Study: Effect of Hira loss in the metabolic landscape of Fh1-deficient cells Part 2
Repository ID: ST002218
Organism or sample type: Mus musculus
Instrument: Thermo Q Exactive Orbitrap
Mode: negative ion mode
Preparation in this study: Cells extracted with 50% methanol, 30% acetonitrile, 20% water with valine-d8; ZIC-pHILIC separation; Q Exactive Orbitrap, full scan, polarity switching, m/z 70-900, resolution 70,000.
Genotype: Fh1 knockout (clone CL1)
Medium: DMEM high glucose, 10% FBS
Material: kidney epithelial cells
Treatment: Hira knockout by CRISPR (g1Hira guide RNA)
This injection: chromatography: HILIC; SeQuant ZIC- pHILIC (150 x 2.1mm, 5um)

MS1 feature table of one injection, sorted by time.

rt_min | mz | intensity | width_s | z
11.29 | 166.051 | 1.4e5 | 31 | -
11.29 | 219.186 | 1.1e5 | 75 | -
11.31 | 423.031 | 2.7e5 | 16 | -
11.31 | 213.017 | 1.6e5 | 10 | -
11.31 | 657.213 | 1.1e5 | 7 | -
11.34 | 209.013 | 3.6e5 | 10 | -
11.34 | 71.014 | 2.1e5 | 26 | -
11.34 | 125.024 | 1.1e5 | 26 | -
11.36 | 129.092 | 1.1e6 | 14 | -
11.36 | 474.147 | 9.2e5 | 12 | 1
11.36 | 97.030 | 2.1e5 | 24 | -
11.36 | 456.105 | 1.5e5 | 7 | -
11.38 | 174.041 | 9.5e5 | 9 | 1
11.38 | 84.009 | 6.4e5 | 29 | -
11.38 | 343.091 | 4.8e5 | 9 | 1
11.38 | 468.130 | 1.2e5 | 16 | -
11.38 | 832.261 | 8.8e4 | 9 | -
11.40 | 179.056 | 1.1e6 | 25 | -
11.40 | 524.175 | 7.3e5 | 21 | -
11.40 | 115.040 | 5.0e5 | 60 | 1
11.40 | 143.035 | 4.6e5 | 26 | 1
11.40 | 615.155 | 3.7e5 | 9 | 1
11.40 | 580.122 | 2.3e5 | 9 | 1
11.40 | 196.073 | 2.0e5 | 9 | -
11.40 | 221.067 | 1.9e5 | 26 | -
11.40 | 158.082 | 9.8e4 | 51 | -
11.42 | 283.105 | 2.5e5 | 9 | -
11.42 | 683.226 | 2.4e5 | 11 | 1
11.42 | 334.126 | 1.5e5 | 10 | -
11.42 | 83.014 | 1.1e5 | 26 | -
11.42 | 866.292 | 1.1e5 | 11 | -
11.44 | 488.163 | 2.4e5 | 16 | -
11.44 | 243.049 | 2.4e5 | 12 | -
11.44 | 831.260 | 2.0e5 | 15 | -
11.44 | 546.158 | 1.1e5 | 11 | -
11.46 | 404.105 | 4.4e5 | 12 | 1
11.46 | 439.087 | 1.3e5 | 12 | -
11.46 | 670.176 | 1.2e5 | 11 | -
11.46 | 156.067 | 1.2e5 | 76 | -
11.46 | 189.041 | 9.0e4 | 17 | -
11.46 | 552.198 | 8.9e4 | 14 | -
11.48 | 217.083 | 9.2e5 | 9 | 1
11.48 | 131.035 | 2.8e5 | 80 | -
11.48 | 613.162 | 1.6e5 | 26 | 1
11.50 | 247.094 | 8.7e5 | 10 | 1
11.50 | 382.101 | 8.4e5 | 9 | 1
11.50 | 532.135 | 5.6e5 | 10 | 1
11.50 | 614.125 | 9.6e4 | 7 | -
11.52 | 121.030 | 1.1e6 | 34 | -
11.52 | 214.049 | 8.6e5 | 5 | -
11.52 | 127.051 | 7.4e5 | 5 | -
11.52 | 662.103 | 6.1e5 | 5 | -
11.52 | 377.086 | 5.6e5 | 5 | -
11.52 | 183.082 | 5.4e5 | 5 | -
11.52 | 154.062 | 4.1e5 | 11 | -
11.52 | 231.062 | 4.0e5 | 4 | -
11.52 | 173.009 | 3.2e5 | 10 | -
11.52 | 159.066 | 1.7e5 | 59 | -
11.52 | 144.030 | 1.5e5 | 7 | -
11.52 | 126.020 | 1.2e5 | 6 | -
11.52 | 245.078 | 9.7e4 | 7 | -
11.52 | 125.036 | 9.5e4 | 14 | -
11.52 | 135.030 | 9.2e4 | 15 | -
11.56 | 363.099 | 3.8e5 | 18 | 1
11.56 | 269.089 | 3.5e5 | 9 | -
11.56 | 90.971 | 1.5e5 | 42 | -
11.58 | 224.023 | 2.6e5 | 13 | -
11.58 | 243.028 | 1.7e5 | 9 | -
11.58 | 192.014 | 1.2e5 | 14 | -
11.58 | 661.157 | 1.1e5 | 9 | -
11.58 | 112.999 | 1.1e5 | 19 | -
11.61 | 280.104 | 3.1e5 | 15 | 1
11.61 | 146.028 | 1.8e5 | 14 | -
11.61 | 381.044 | 1.8e5 | 9 | -
11.61 | 349.027 | 9.6e4 | 14 | -
11.63 | 354.073 | 2.8e5 | 10 | -
11.63 | 513.123 | 2.4e5 | 13 | 1
11.63 | 192.988 | 2.3e5 | 8 | -
11.63 | 94.038 | 1.6e5 | 154 | -
11.63 | 452.118 | 1.3e5 | 8 | -
11.63 | 156.030 | 1.1e5 | 14 | -
11.65 | 170.997 | 7.3e5 | 13 | -
11.65 | 291.084 | 4.4e5 | 6 | -
11.65 | 487.100 | 4.4e5 | 10 | 1
11.65 | 500.073 | 1.7e5 | 9 | -
11.65 | 446.118 | 1.3e5 | 6 | -
11.65 | 382.095 | 1.2e5 | 6 | -
11.65 | 409.139 | 1.1e5 | 9 | -
11.65 | 268.984 | 1.1e5 | 6 | -
11.65 | 375.081 | 1.0e5 | 6 | -
11.67 | 352.997 | 6.7e5 | 10 | 1
11.67 | 356.993 | 2.5e5 | 9 | -
11.67 | 270.932 | 1.5e5 | 6 | -
11.67 | 157.014 | 1.3e5 | 9 | -
11.69 | 248.984 | 8.4e5 | 7 | -
11.69 | 103.999 | 6.0e5 | 74 | -
11.69 | 166.015 | 4.2e5 | 7 | -
11.69 | 122.025 | 3.5e5 | 10 | -
11.69 | 373.052 | 2.1e5 | 6 | -
11.69 | 111.009 | 1.5e5 | 39 | -
11.69 | 181.018 | 1.0e5 | 6 | -
11.69 | 201.077 | 9.3e4 | 24 | -
11.71 | 370.082 | 3.0e5 | 7 | -
11.71 | 194.906 | 2.7e5 | 5 | -
11.71 | 212.963 | 2.1e5 | 6 | -
11.71 | 217.083 | 1.5e5 | 5 | -
11.71 | 436.157 | 9.7e4 | 6 | -
11.73 | 99.009 | 8.3e5 | 4 | -
11.73 | 260.980 | 8.0e5 | 10 | -
11.73 | 417.188 | 6.5e5 | 7 | 1
11.73 | 84.009 | 6.5e5 | 14 | -
11.73 | 258.982 | 6.4e5 | 10 | -
11.73 | 242.052 | 5.6e5 | 7 | -
11.73 | 253.050 | 4.0e5 | 7 | -
11.73 | 139.007 | 2.4e5 | 17 | -
11.73 | 80.917 | 1.8e5 | 8 | -
11.73 | 177.040 | 1.7e5 | 14 | -
11.73 | 164.035 | 1.7e5 | 29 | -
11.73 | 511.125 | 1.6e5 | 28 | -
11.73 | 350.041 | 1.6e5 | 10 | -
11.73 | 235.014 | 1.6e5 | 14 | -
11.73 | 468.130 | 1.5e5 | 9 | -
11.73 | 333.060 | 1.5e5 | 9 | -
11.73 | 244.119 | 1.4e5 | 5 | -
11.73 | 460.168 | 1.4e5 | 7 | -
11.73 | 347.121 | 1.4e5 | 5 | -
11.73 | 334.126 | 1.3e5 | 9 | -
11.73 | 242.104 | 1.3e5 | 9 | -
11.73 | 517.165 | 1.3e5 | 20 | -
11.73 | 226.109 | 1.1e5 | 5 | -
11.73 | 186.041 | 9.9e4 | 8 | -
11.75 | 229.012 | 9.4e5 | 9 | -
11.75 | 346.056 | 9.2e5 | 19 | -
11.75 | 154.062 | 8.5e5 | 7 | -
11.75 | 169.098 | 8.3e5 | 10 | 1
11.75 | 124.007 | 6.2e5 | 7 | -
11.75 | 283.030 | 5.6e5 | 6 | -
11.75 | 116.929 | 5.2e5 | 10 | -
11.75 | 325.126 | 5.2e5 | 7 | -
11.75 | 272.089 | 4.9e5 | 9 | -
11.75 | 104.035 | 4.6e5 | 10 | -
11.75 | 284.099 | 4.2e5 | 7 | -
11.75 | 362.123 | 3.4e5 | 9 | -
11.75 | 188.093 | 3.2e5 | 6 | -
11.75 | 246.017 | 2.8e5 | 7 | -
11.75 | 113.025 | 2.8e5 | 55 | -
11.75 | 239.017 | 2.8e5 | 6 | -
11.75 | 273.157 | 2.2e5 | 5 | -
11.75 | 360.141 | 2.1e5 | 9 | -
11.75 | 214.049 | 2.0e5 | 7 | -
11.75 | 298.115 | 1.9e5 | 6 | -
11.75 | 241.031 | 1.8e5 | 10 | -
11.75 | 78.919 | 1.7e5 | 10 | -
11.75 | 95.976 | 1.5e5 | 10 | -
11.75 | 76.521 | 1.5e5 | 7 | -
11.75 | 744.233 | 1.4e5 | 6 | -
11.75 | 401.006 | 1.4e5 | 5 | -
11.75 | 211.002 | 1.3e5 | 6 | -
11.75 | 243.099 | 1.3e5 | 7 | -
11.75 | 290.100 | 1.2e5 | 9 | -
11.75 | 304.115 | 1.2e5 | 6 | -
11.75 | 331.072 | 1.1e5 | 9 | -
11.75 | 206.047 | 1.0e5 | 14 | -
11.75 | 205.052 | 9.6e4 | 6 | -
11.75 | 174.077 | 9.1e4 | 6 | -
11.77 | 201.038 | 1.1e6 | 10 | -
11.77 | 249.055 | 8.7e5 | 9 | -
11.77 | 349.162 | 8.5e5 | 9 | 1
11.77 | 138.020 | 8.4e5 | 413 | -
11.77 | 225.062 | 6.7e5 | 10 | -
11.77 | 332.599 | 5.7e5 | 6 | -
11.77 | 547.169 | 5.4e5 | 7 | 1
11.77 | 390.145 | 4.6e5 | 9 | -
11.77 | 125.024 | 4.5e5 | 9 | -
11.77 | 263.039 | 3.9e5 | 10 | -
11.77 | 558.065 | 3.5e5 | 11 | 1
11.77 | 171.041 | 3.3e5 | 10 | -
11.77 | 141.019 | 3.1e5 | 9 | -
11.77 | 245.028 | 2.6e5 | 10 | -
11.77 | 374.157 | 2.6e5 | 7 | -
11.77 | 722.249 | 2.4e5 | 7 | -
11.77 | 299.015 | 2.3e5 | 11 | -
11.77 | 242.566 | 2.3e5 | 5 | -
11.77 | 546.172 | 2.1e5 | 6 | -
11.77 | 260.136 | 1.9e5 | 4 | -
11.77 | 245.033 | 1.8e5 | 11 | -
11.77 | 308.058 | 1.7e5 | 10 | -
11.77 | 349.108 | 1.6e5 | 7 | -
11.77 | 282.033 | 1.5e5 | 6 | -
11.77 | 117.007 | 1.5e5 | 10 | -
11.77 | 116.984 | 1.5e5 | 7 | -
11.77 | 228.049 | 1.3e5 | 9 | -
11.77 | 222.062 | 1.3e5 | 7 | -
11.77 | 189.052 | 1.1e5 | 10 | -
11.77 | 247.049 | 1.1e5 | 9 | -
11.79 | 300.049 | 9.7e5 | 11 | 1
11.79 | 239.077 | 7.3e5 | 9 | -
11.79 | 260.089 | 2.9e5 | 7 | -
11.79 | 479.079 | 2.6e5 | 6 | -
11.79 | 381.102 | 2.4e5 | 7 | -
11.79 | 232.130 | 2.4e5 | 6 | -
11.79 | 159.030 | 2.2e5 | 9 | -
11.79 | 242.079 | 1.8e5 | 7 | -
11.79 | 439.086 | 1.5e5 | 5 | -
11.79 | 219.049 | 1.4e5 | 11 | -
11.79 | 155.071 | 1.4e5 | 50 | -
11.79 | 100.004 | 1.2e5 | 15 | -
11.81 | 278.981 | 5.2e5 | 11 | -
11.81 | 174.947 | 5.1e5 | 9 | -
11.81 | 183.974 | 4.9e5 | 7 | -
11.81 | 133.014 | 4.6e5 | 10 | -
11.81 | 74.025 | 3.2e5 | 20 | -
11.81 | 551.100 | 2.5e5 | 5 | -
11.81 | 511.107 | 2.1e5 | 6 | -
11.81 | 103.040 | 1.9e5 | 26 | -
11.81 | 380.079 | 1.7e5 | 6 | -
11.81 | 185.057 | 1.7e5 | 9 | -
11.81 | 317.110 | 1.6e5 | 6 | -
11.81 | 261.007 | 1.4e5 | 9 | -
11.81 | 214.071 | 1.4e5 | 54 | -
11.81 | 373.000 | 1.3e5 | 4 | -
11.81 | 179.072 | 1.1e5 | 12 | -
11.84 | 129.019 | 9.2e5 | 10 | -
11.84 | 408.078 | 8.0e5 | 7 | 2
11.84 | 201.017 | 6.4e5 | 6 | -
11.84 | 85.030 | 5.7e5 | 60 | -
11.84 | 394.067 | 5.2e5 | 6 | -
11.84 | 228.958 | 4.0e5 | 6 | -
11.84 | 493.027 | 3.9e5 | 5 | -
11.84 | 259.022 | 3.2e5 | 9 | -
11.84 | 291.084 | 2.8e5 | 5 | -
11.84 | 811.123 | 2.0e5 | 7 | -
11.84 | 839.146 | 1.9e5 | 7 | -
11.84 | 367.065 | 1.8e5 | 6 | -
11.84 | 404.054 | 1.7e5 | 7 | -
11.84 | 371.036 | 1.7e5 | 6 | -
11.84 | 407.123 | 1.6e5 | 5 | -
11.84 | 205.160 | 1.6e5 | 66 | -
11.84 | 219.036 | 1.5e5 | 9 | -
11.84 | 617.061 | 1.4e5 | 9 | -
11.84 | 191.997 | 1.1e5 | 6 | -
11.84 | 248.965 | 8.9e4 | 5 | -
11.86 | 96.960 | 9.1e5 | 5 | -
11.86 | 398.956 | 8.3e5 | 6 | -
11.86 | 357.000 | 8.2e5 | 5 | -
11.86 | 268.916 | 6.6e5 | 7 | -
11.86 | 266.968 | 6.1e5 | 5 | -
11.86 | 483.043 | 5.7e5 | 5 | -
11.86 | 363.034 | 4.0e5 | 6 | -
11.86 | 412.074 | 3.3e5 | 9 | -
11.86 | 380.027 | 3.1e5 | 6 | -
11.86 | 248.957 | 3.0e5 | 4 | -
11.86 | 371.015 | 2.9e5 | 5 | -
11.86 | 360.017 | 2.0e5 | 6 | -
11.86 | 628.558 | 1.6e5 | 6 | -
11.86 | 154.975 | 1.2e5 | 5 | -
11.86 | 124.122 | 1.2e5 | 65 | -
11.86 | 380.945 | 1.1e5 | 4 | -
11.86 | 393.095 | 1.0e5 | 11 | -
11.86 | 111.045 | 9.0e4 | 22 | -
11.88 | 508.987 | 5.2e5 | 5 | -
11.88 | 266.959 | 2.8e5 | 6 | -
11.88 | 317.028 | 1.7e5 | 5 | -
11.88 | 232.010 | 1.6e5 | 12 | -
11.88 | 421.117 | 1.5e5 | 9 | -
11.88 | 113.061 | 1.5e5 | 49 | -
11.88 | 93.019 | 1.1e5 | 20 | -
11.88 | 264.161 | 1.0e5 | 6 | -
11.88 | 644.030 | 8.9e4 | 12 | -
11.90 | 776.074 | 4.5e5 | 5 | -
11.90 | 129.056 | 3.9e5 | 37 | -
11.90 | 103.004 | 3.3e5 | 11 | -
11.90 | 517.113 | 3.2e5 | 9 | -
11.90 | 192.018 | 3.1e5 | 9 | -
11.90 | 421.065 | 3.0e5 | 7 | -
11.90 | 151.522 | 2.8e5 | 9 | -
11.90 | 684.053 | 2.1e5 | 7 | -
11.92 | 817.112 | 4.6e5 | 7 | 1
11.92 | 839.093 | 3.0e5 | 10 | 1
11.92 | 221.182 | 2.9e5 | 112 | -
11.92 | 243.027 | 2.3e5 | 10 | -
11.92 | 322.045 | 2.1e5 | 11 | -
11.92 | 209.013 | 2.0e5 | 15 | -
11.92 | 789.142 | 1.6e5 | 11 | -
11.92 | 158.925 | 1.4e5 | 9 | -
11.92 | 443.047 | 1.1e5 | 5 | -
11.92 | 219.167 | 8.8e4 | 15 | -
11.94 | 169.066 | 1.1e5 | 22 | -
11.96 | 130.087 | 3.3e5 | 222 | -
11.96 | 709.176 | 2.3e5 | 14 | 1
11.96 | 817.162 | 1.3e5 | 7 | -
11.96 | 151.007 | 1.3e5 | 10 | -
11.98 | 202.120 | 1.4e5 | 10 | -
11.98 | 650.040 | 1.2e5 | 15 | -
11.98 | 219.164 | 1.1e5 | 15 | -
11.98 | 117.056 | 1.1e5 | 17 | -
12.00 | 399.010 | 3.1e5 | 6 | -
12.00 | 106.041 | 2.3e5 | 9 | -
12.00 | 315.013 | 2.1e5 | 9 | -
12.02 | 328.937 | 1.1e5 | 7 | -
12.04 | 536.096 | 2.9e5 | 7 | 1
12.04 | 375.034 | 2.8e5 | 6 | -
12.04 | 306.989 | 1.9e5 | 6 | -
12.04 | 230.126 | 9.5e4 | 6 | -
12.06 | 260.089 | 1.0e6 | 7 | 1
12.06 | 191.020 | 9.6e5 | 11 | -
12.06 | 233.078 | 8.3e5 | 6 | 1
12.06 | 80.965 | 3.4e5 | 9 | -
12.06 | 459.032 | 2.2e5 | 6 | -
12.06 | 448.005 | 2.1e5 | 6 | -
12.06 | 195.051 | 2.0e5 | 9 | -
12.06 | 172.025 | 1.4e5 | 41 | -
12.06 | 109.041 | 1.4e5 | 14 | -
12.06 | 177.040 | 1.1e5 | 7 | -
12.06 | 184.061 | 1.1e5 | 11 | -
12.06 | 529.122 | 1.1e5 | 5 | -
12.08 | 98.025 | 7.6e5 | 44 | 1
12.08 | 347.040 | 6.7e5 | 9 | 1
12.08 | 140.012 | 3.7e5 | 7 | -
12.08 | 244.171 | 9.2e4 | 5 | -
12.11 | 200.986 | 9.6e5 | 5 | -
12.11 | 206.997 | 2.1e5 | 6 | -
12.13 | 591.978 | 2.2e5 | 9 | -
12.13 | 601.989 | 1.1e5 | 5 | -
12.13 | 199.134 | 9.2e4 | 21 | -
12.13 | 158.082 | 9.1e4 | 16 | -
12.15 | 231.027 | 4.1e5 | 10 | -
12.15 | 504.012 | 2.7e5 | 35 | -
12.15 | 118.952 | 2.4e5 | 9 | -
12.17 | 406.035 | 3.9e5 | 21 | -
12.17 | 236.903 | 3.6e5 | 12 | -
12.17 | 194.929 | 3.1e5 | 14 | -
12.17 | 172.142 | 3.1e5 | 71 | -
12.17 | 880.784 | 2.7e5 | 15 | -
12.17 | 297.047 | 2.0e5 | 31 | -
12.17 | 100.041 | 2.0e5 | 77 | -
12.17 | 396.023 | 9.1e4 | 6 | -
12.19 | 308.058 | 1.1e6 | 19 | 1
12.19 | 684.832 | 1.0e6 | 16 | -
12.19 | 404.054 | 9.0e5 | 22 | 1
12.19 | 156.012 | 3.9e5 | 231 | -
12.19 | 494.001 | 3.7e5 | 7 | -
12.19 | 74.025 | 3.4e5 | 12 | -
12.19 | 490.882 | 2.6e5 | 5 | -
12.19 | 502.031 | 2.2e5 | 7 | -
12.19 | 134.943 | 1.2e5 | 10 | -
12.19 | 91.996 | 1.2e5 | 14 | -
12.21 | 216.928 | 1.1e6 | 24 | -
12.21 | 145.062 | 6.8e5 | 9 | -
12.21 | 782.809 | 6.5e5 | 16 | -
12.21 | 198.918 | 3.7e5 | 7 | -
12.21 | 280.036 | 3.2e5 | 10 | -
12.21 | 219.062 | 2.8e5 | 7 | -
12.21 | 227.202 | 2.5e5 | 10 | -
12.21 | 298.046 | 2.5e5 | 15 | -
12.21 | 412.870 | 1.8e5 | 12 | -
12.21 | 73.233 | 1.4e5 | 11 | -
12.21 | 889.299 | 9.9e4 | 14 | -
12.23 | 523.999 | 7.2e5 | 16 | -
12.23 | 392.905 | 5.1e5 | 14 | -
12.23 | 840.310 | 4.6e5 | 7 | -
12.23 | 132.946 | 4.5e5 | 12 | -
12.23 | 791.322 | 4.0e5 | 12 | -
12.23 | 588.858 | 9.3e4 | 10 | -
12.25 | 334.880 | 1.0e6 | 15 | -
12.25 | 194.976 | 3.8e5 | 11 | -
12.25 | 195.022 | 2.8e5 | 12 | -
12.25 | 194.873 | 2.7e5 | 14 | -
12.25 | 246.073 | 2.4e5 | 9 | -
12.25 | 621.975 | 2.2e5 | 9 | -
12.25 | 223.134 | 1.7e5 | 7 | -
12.25 | 398.886 | 9.5e4 | 14 | -
12.27 | 96.944 | 5.5e5 | 14 | -
12.27 | 96.996 | 5.2e5 | 11 | -
12.27 | 115.003 | 4.3e5 | 4 | -
12.27 | 96.957 | 3.8e5 | 11 | -
12.27 | 742.332 | 2.1e5 | 14 | -
12.27 | 194.996 | 2.0e5 | 6 | -
12.27 | 152.534 | 1.7e5 | 6 | -
12.27 | 183.082 | 1.6e5 | 5 | -
12.27 | 177.000 | 1.3e5 | 12 | -
12.29 | 221.060 | 3.3e5 | 5 | -
12.29 | 78.956 | 2.3e5 | 5 | -
12.29 | 111.020 | 1.9e5 | 7 | -
12.29 | 99.045 | 1.5e5 | 331 | -
12.31 | 71.014 | 5.3e5 | 7 | -
12.31 | 322.044 | 2.5e5 | 10 | -
12.31 | 176.960 | 1.8e5 | 8 | -
12.33 | 213.079 | 2.7e5 | 329 | -
12.35 | 251.165 | 2.7e5 | 5 | -
12.38 | 230.991 | 6.2e5 | 13 | -
12.38 | 221.118 | 2.9e5 | 323 | -
12.40 | 87.009 | 1.1e6 | 26 | -
12.40 | 84.009 | 8.6e5 | 34 | -
12.40 | 85.030 | 6.0e5 | 41 | -
12.40 | 102.064 | 5.0e5 | 221 | -
12.40 | 127.077 | 2.0e5 | 329 | -
12.42 | 96.973 | 7.8e5 | 11 | -
12.42 | 203.067 | 5.1e5 | 10 | -
12.42 | 454.977 | 3.2e5 | 19 | -
